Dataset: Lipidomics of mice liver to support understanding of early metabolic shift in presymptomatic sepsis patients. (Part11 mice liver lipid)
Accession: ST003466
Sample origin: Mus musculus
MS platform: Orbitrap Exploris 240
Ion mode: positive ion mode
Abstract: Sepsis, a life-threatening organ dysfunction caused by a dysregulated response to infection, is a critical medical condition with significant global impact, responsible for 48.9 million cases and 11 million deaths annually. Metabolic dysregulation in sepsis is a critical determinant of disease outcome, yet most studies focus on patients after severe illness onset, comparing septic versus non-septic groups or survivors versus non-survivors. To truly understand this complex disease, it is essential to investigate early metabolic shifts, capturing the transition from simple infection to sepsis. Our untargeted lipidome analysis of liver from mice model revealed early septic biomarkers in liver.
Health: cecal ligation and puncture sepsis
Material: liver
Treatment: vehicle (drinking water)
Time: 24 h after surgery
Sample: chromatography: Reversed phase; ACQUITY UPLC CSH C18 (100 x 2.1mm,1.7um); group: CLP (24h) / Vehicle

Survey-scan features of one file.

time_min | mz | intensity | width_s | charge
8.06 | 239.149 | 1.7e5 | 61 | -
8.07 | 872.472 | 6.3e5 | 9 | -
8.07 | 891.232 | 6.0e5 | 7 | 1
8.07 | 274.274 | 2.5e5 | 16 | -
8.07 | 388.254 | 2.1e5 | 21 | -
8.07 | 902.455 | 1.6e5 | 5 | -
8.07 | 554.175 | 1.6e5 | 6 | -
8.07 | 214.089 | 1.4e5 | 12 | -
8.07 | 226.159 | 1.3e5 | 30 | -
8.08 | 371.240 | 7.0e5 | 27 | -
8.08 | 847.545 | 3.0e5 | 14 | -
8.08 | 889.579 | 2.4e5 | 8 | -
8.08 | 629.551 | 2.2e5 | 7 | -
8.08 | 625.518 | 2.0e5 | 5 | -
8.08 | 797.538 | 1.8e5 | 11 | -
8.09 | 224.128 | 1.1e6 | 323 | -
8.09 | 804.488 | 8.5e5 | 10 | 1
8.09 | 818.565 | 3.7e5 | 6 | -
8.09 | 811.505 | 3.7e5 | 14 | -
8.11 | 995.604 | 4.6e5 | 8 | 1
8.11 | 222.112 | 2.3e5 | 67 | -
8.11 | 779.543 | 2.1e5 | 10 | -
8.11 | 786.013 | 1.9e5 | 6 | -
8.11 | 856.582 | 1.9e5 | 8 | -
8.11 | 614.484 | 1.9e5 | 38 | -
8.12 | 906.606 | 8.4e5 | 8 | 1
8.12 | 884.260 | 4.5e5 | 9 | -
8.12 | 258.098 | 2.3e5 | 12 | -
8.12 | 394.316 | 1.3e5 | 5 | -
8.13 | 791.573 | 7.5e5 | 7 | -
8.13 | 372.244 | 1.8e5 | 23 | -
8.13 | 761.006 | 1.5e5 | 3 | -
8.13 | 643.485 | 1.4e5 | 5 | -
8.14 | 894.277 | 1.1e6 | 9 | 1
8.14 | 1482.054 | 8.7e5 | 5 | 1
8.14 | 817.192 | 6.7e5 | 8 | -
8.14 | 874.161 | 5.1e5 | 8 | -
8.14 | 804.549 | 2.5e5 | 10 | -
8.14 | 746.155 | 1.5e5 | 5 | -
8.15 | 831.569 | 9.6e5 | 12 | -
8.15 | 857.185 | 7.3e5 | 8 | 1
8.15 | 846.541 | 5.0e5 | 11 | -
8.15 | 387.215 | 2.6e5 | 14 | -
8.15 | 878.244 | 1.7e5 | 6 | -
8.16 | 819.192 | 5.0e5 | 8 | 1
8.16 | 968.543 | 2.3e5 | 8 | -
8.16 | 1469.130 | 2.2e5 | 5 | -
8.16 | 245.100 | 1.6e5 | 61 | -
8.16 | 692.558 | 1.4e5 | 6 | -
8.16 | 382.316 | 1.3e5 | 10 | -
8.16 | 535.335 | 1.3e5 | 9 | -
8.17 | 1432.038 | 1.2e6 | 7 | 1
8.17 | 754.474 | 7.1e5 | 8 | 1
8.17 | 873.160 | 5.7e5 | 8 | -
8.17 | 875.158 | 4.1e5 | 9 | 1
8.17 | 575.504 | 3.5e5 | 7 | 1
8.17 | 774.592 | 3.2e5 | 5 | -
8.17 | 761.490 | 3.0e5 | 7 | -
8.17 | 885.257 | 2.3e5 | 9 | -
8.17 | 745.154 | 2.1e5 | 7 | -
8.17 | 840.587 | 2.0e5 | 10 | -
8.17 | 413.801 | 1.9e5 | 10 | -
8.17 | 338.342 | 1.5e5 | 14 | -
8.17 | 942.544 | 1.5e5 | 9 | -
8.17 | 776.464 | 1.4e5 | 7 | -
8.17 | 408.368 | 1.4e5 | 10 | -
8.17 | 700.426 | 1.2e5 | 4 | -
8.18 | 819.610 | 1.4e6 | 8 | 1
8.18 | 789.611 | 6.9e5 | 7 | 1
8.18 | 822.458 | 6.0e5 | 9 | 1
8.18 | 818.193 | 5.5e5 | 8 | -
8.18 | 788.558 | 3.9e5 | 7 | 1
8.18 | 848.554 | 3.8e5 | 8 | 1
8.18 | 649.476 | 3.2e5 | 9 | 1
8.18 | 826.598 | 2.3e5 | 8 | -
8.18 | 790.446 | 1.8e5 | 10 | -
8.18 | 556.442 | 1.8e5 | 29 | -
8.18 | 476.307 | 1.7e5 | 14 | -
8.18 | 858.455 | 1.6e5 | 6 | -
8.18 | 361.366 | 1.5e5 | 53 | -
8.18 | 672.409 | 1.3e5 | 5 | -
8.18 | 702.212 | 1.3e5 | 8 | -
8.19 | 800.474 | 7.6e5 | 10 | 1
8.19 | 792.549 | 7.4e5 | 7 | 1
8.19 | 874.556 | 4.0e5 | 9 | 1
8.19 | 730.539 | 3.8e5 | 7 | 1
8.19 | 1454.020 | 3.5e5 | 5 | 1
8.19 | 735.497 | 3.0e5 | 7 | 2
8.19 | 852.437 | 1.8e5 | 6 | -
8.19 | 893.543 | 1.4e5 | 12 | -
8.20 | 868.538 | 3.9e5 | 9 | 1
8.20 | 791.538 | 2.8e5 | 7 | -
8.20 | 1166.136 | 1.6e5 | 7 | -
8.20 | 1164.139 | 1.3e5 | 8 | -
8.21 | 760.488 | 5.7e5 | 10 | -
8.21 | 891.545 | 3.0e5 | 7 | -
8.21 | 864.526 | 2.6e5 | 10 | 1
8.21 | 411.770 | 2.4e5 | 4 | -
8.21 | 818.277 | 2.2e5 | 9 | -
8.21 | 890.444 | 2.0e5 | 10 | -
8.23 | 785.512 | 2.8e5 | 7 | -
8.23 | 884.428 | 1.8e5 | 10 | 1
8.23 | 969.548 | 1.3e5 | 6 | -
8.23 | 394.316 | 1.2e5 | 9 | -
8.24 | 804.263 | 4.7e5 | 7 | -
8.24 | 940.544 | 2.8e5 | 10 | -
8.24 | 842.639 | 1.6e5 | 3 | -
8.24 | 424.363 | 1.3e5 | 49 | -
8.24 | 848.514 | 1.3e5 | 9 | -
8.25 | 776.233 | 7.7e5 | 9 | 1
8.25 | 741.194 | 2.6e5 | 9 | 1
8.25 | 936.523 | 1.3e5 | 8 | -
8.26 | 770.568 | 2.2e5 | 9 | -
8.27 | 806.263 | 2.9e5 | 7 | 1
8.27 | 770.509 | 2.3e5 | 7 | 1
8.28 | 805.266 | 3.0e5 | 7 | -
8.28 | 912.217 | 1.9e5 | 9 | -
8.28 | 562.459 | 1.3e5 | 10 | 1
8.29 | 546.486 | 5.6e5 | 9 | 1
8.30 | 524.504 | 6.7e5 | 9 | 1
8.30 | 919.612 | 1.5e5 | 7 | -
8.31 | 506.493 | 5.0e5 | 9 | 1
8.31 | 597.593 | 2.2e5 | 9 | 1
8.32 | 700.234 | 4.7e5 | 9 | 1
8.32 | 910.218 | 2.8e5 | 7 | 1
8.34 | 918.607 | 2.1e5 | 9 | -
8.39 | 838.560 | 1.5e5 | 8 | -
8.40 | 793.597 | 2.2e5 | 15 | -
8.41 | 818.566 | 4.0e5 | 7 | 1
8.41 | 814.561 | 1.8e5 | 9 | 1
8.41 | 800.521 | 1.3e5 | 9 | 1
8.42 | 826.490 | 3.7e5 | 9 | -
8.42 | 848.472 | 3.3e5 | 9 | -
8.42 | 916.458 | 1.3e5 | 11 | 1
8.44 | 792.553 | 8.8e5 | 9 | 1
8.44 | 780.489 | 2.6e5 | 9 | 1
8.44 | 815.629 | 1.8e5 | 7 | 1
8.44 | 852.611 | 1.6e5 | 9 | 1
8.44 | 677.455 | 1.4e5 | 7 | -
8.44 | 718.574 | 1.3e5 | 10 | 1
8.45 | 786.503 | 4.3e5 | 9 | 1
8.45 | 426.809 | 1.9e5 | 9 | 2
8.45 | 1484.069 | 1.2e5 | 6 | 1
8.46 | 638.270 | 2.7e5 | 8 | 1
8.46 | 827.493 | 1.9e5 | 9 | 1
8.46 | 910.444 | 1.3e5 | 10 | 1
8.47 | 849.475 | 1.5e5 | 11 | 1
8.47 | 585.507 | 1.3e5 | 8 | -
8.49 | 283.206 | 4.6e5 | 13 | 1
8.50 | 774.544 | 6.7e5 | 11 | 1
8.50 | 584.504 | 2.3e5 | 7 | -
8.51 | 612.535 | 3.9e5 | 9 | 1
8.52 | 823.604 | 3.5e5 | 14 | -
8.55 | 596.169 | 2.1e5 | 8 | 1
8.56 | 822.601 | 6.4e5 | 13 | -
8.59 | 779.615 | 1.4e5 | 7 | 1
8.60 | 282.905 | 3.1e5 | 48 | -
8.63 | 742.575 | 1.7e5 | 10 | 1
8.65 | 982.185 | 2.2e5 | 9 | 1
8.65 | 1010.216 | 1.4e5 | 9 | 1
8.66 | 954.154 | 3.4e5 | 10 | 1
8.66 | 788.520 | 2.4e5 | 13 | 1
8.66 | 750.545 | 1.3e5 | 13 | -
8.68 | 700.234 | 3.6e5 | 14 | 1
8.68 | 754.539 | 2.5e5 | 11 | -
8.68 | 214.918 | 2.4e5 | 66 | -
8.72 | 220.935 | 1.5e5 | 50 | -
8.72 | 755.543 | 1.3e5 | 10 | -
8.76 | 768.549 | 4.8e5 | 17 | -
8.76 | 711.566 | 1.8e5 | 9 | 1
8.79 | 794.566 | 3.3e5 | 21 | 1
8.80 | 288.922 | 2.8e5 | 42 | -
8.84 | 906.606 | 1.4e5 | 9 | 1
8.86 | 350.892 | 2.3e5 | 42 | -
8.89 | 706.541 | 3.5e5 | 7 | 1
8.89 | 581.454 | 3.2e5 | 8 | -
8.89 | 711.496 | 2.4e5 | 9 | 1
8.89 | 727.471 | 2.3e5 | 7 | 1
8.90 | 1161.233 | 2.0e5 | 5 | -
8.90 | 1134.200 | 1.7e5 | 4 | -
8.90 | 1133.203 | 1.4e5 | 5 | -
8.91 | 1160.232 | 1.5e5 | 6 | -
8.92 | 1105.171 | 4.8e5 | 12 | -
8.92 | 1104.170 | 4.2e5 | 13 | -
8.92 | 637.480 | 2.0e5 | 7 | -
8.93 | 1162.233 | 1.7e5 | 8 | -
8.95 | 1106.171 | 5.4e5 | 13 | -
8.95 | 833.586 | 4.6e5 | 9 | -
8.95 | 800.608 | 3.9e5 | 12 | -
8.95 | 746.508 | 3.4e5 | 8 | -
8.95 | 813.610 | 3.4e5 | 9 | -
8.96 | 820.622 | 6.6e5 | 8 | -
8.96 | 892.653 | 5.5e5 | 11 | -
8.96 | 893.658 | 5.1e5 | 11 | -
8.96 | 855.080 | 3.3e5 | 9 | -
8.97 | 436.778 | 1.2e6 | 8 | 2
8.97 | 1116.499 | 2.8e5 | 5 | -
8.99 | 832.582 | 6.5e5 | 9 | -
8.99 | 993.567 | 4.1e5 | 11 | -
8.99 | 878.639 | 2.5e5 | 8 | -
